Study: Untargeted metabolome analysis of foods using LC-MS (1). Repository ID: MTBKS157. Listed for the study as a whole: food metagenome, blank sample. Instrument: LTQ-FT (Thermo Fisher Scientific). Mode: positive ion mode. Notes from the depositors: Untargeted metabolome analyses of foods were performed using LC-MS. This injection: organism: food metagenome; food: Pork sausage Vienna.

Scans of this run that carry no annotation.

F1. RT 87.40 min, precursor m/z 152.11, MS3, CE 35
68.9666 9
80.8566 32
82.1980 14
82.8538 39
83.5222 17
91.9733 16
93.8909 28
94.9450 39
95.9273 56
105.9567 3
108.0466 100
124.1794 41
134.1394 21

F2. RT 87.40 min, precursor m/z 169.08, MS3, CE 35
69.9265 15
96.0566 21
99.0096 21
101.2222 21
107.4707 18
108.8466 42
110.0117 25
111.1211 20
112.0206 55
113.0114 18
124.1647 100
127.0362 28
134.0555 40
152.0190 88

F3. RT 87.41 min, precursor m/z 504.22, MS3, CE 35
155.0526 6
245.2421 25
263.2039 100
350.4400 8
417.2305 38
444.2670 7
476.4336 8
486.4072 4

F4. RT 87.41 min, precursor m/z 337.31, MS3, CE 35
106.9204 44
113.3929 36
118.8787 45
121.1001 63
133.0927 71
177.1034 100
181.0695 37
191.3755 74
199.1375 64
234.7012 33
243.5273 34
245.0559 96
273.4027 60
319.6278 74

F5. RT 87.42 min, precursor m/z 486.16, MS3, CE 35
160.9735 5
164.0920 3
192.0630 7
338.2915 6
355.2081 5
357.1245 17
359.3174 8
373.1586 19
382.9875 15
401.2231 100
444.2683 4
458.3484 24
468.3220 29

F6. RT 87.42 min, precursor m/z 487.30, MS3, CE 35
192.0544 14
193.1113 9
337.3119 6
338.0798 10
339.4926 8
357.1957 8
358.1572 14
365.1713 7
374.2522 24
384.2173 12
401.1133 20
402.2159 100
459.3051 33
469.2628 37

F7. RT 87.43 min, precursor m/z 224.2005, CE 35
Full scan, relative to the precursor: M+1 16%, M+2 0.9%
80.9017 10
93.9684 7
94.9839 25
95.9839 13
106.0136 10
109.0170 17
110.0298 15
124.1324 21
133.0460 12
134.0338 22
150.9932 32
152.0024 100
155.0844 13
169.1489 72

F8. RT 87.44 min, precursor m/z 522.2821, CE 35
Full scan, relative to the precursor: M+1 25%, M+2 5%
184.0472 5
263.2518 4
337.3797 16
417.1456 6
504.1334 100

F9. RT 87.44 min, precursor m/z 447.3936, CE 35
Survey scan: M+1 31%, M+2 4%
224.2198 100
225.1845 90
386.3694 12
404.4102 19
417.6740 3
430.1447 41
431.0328 9

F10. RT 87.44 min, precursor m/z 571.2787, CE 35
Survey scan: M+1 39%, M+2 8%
192.1970 5
286.2073 6
338.1857 5
401.1645 7
458.2877 6
468.2894 6
469.3790 4
486.1968 100
487.2010 29

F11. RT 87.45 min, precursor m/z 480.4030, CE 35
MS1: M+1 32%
147.0714 29
160.8741 32
163.1839 22
181.1200 24
189.1565 22
217.1265 31
241.1746 46
255.0197 44
269.1826 23
311.1223 28
319.3118 100
339.2398 91
462.3849 49
470.9472 21

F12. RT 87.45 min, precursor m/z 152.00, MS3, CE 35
66.8750 13
67.9966 31
69.0237 24
70.9918 8
79.0318 18
79.9341 37
80.9120 10
90.7410 33
94.8969 44
100.5355 22
109.0519 12
110.0512 52
124.0024 100
133.9291 94
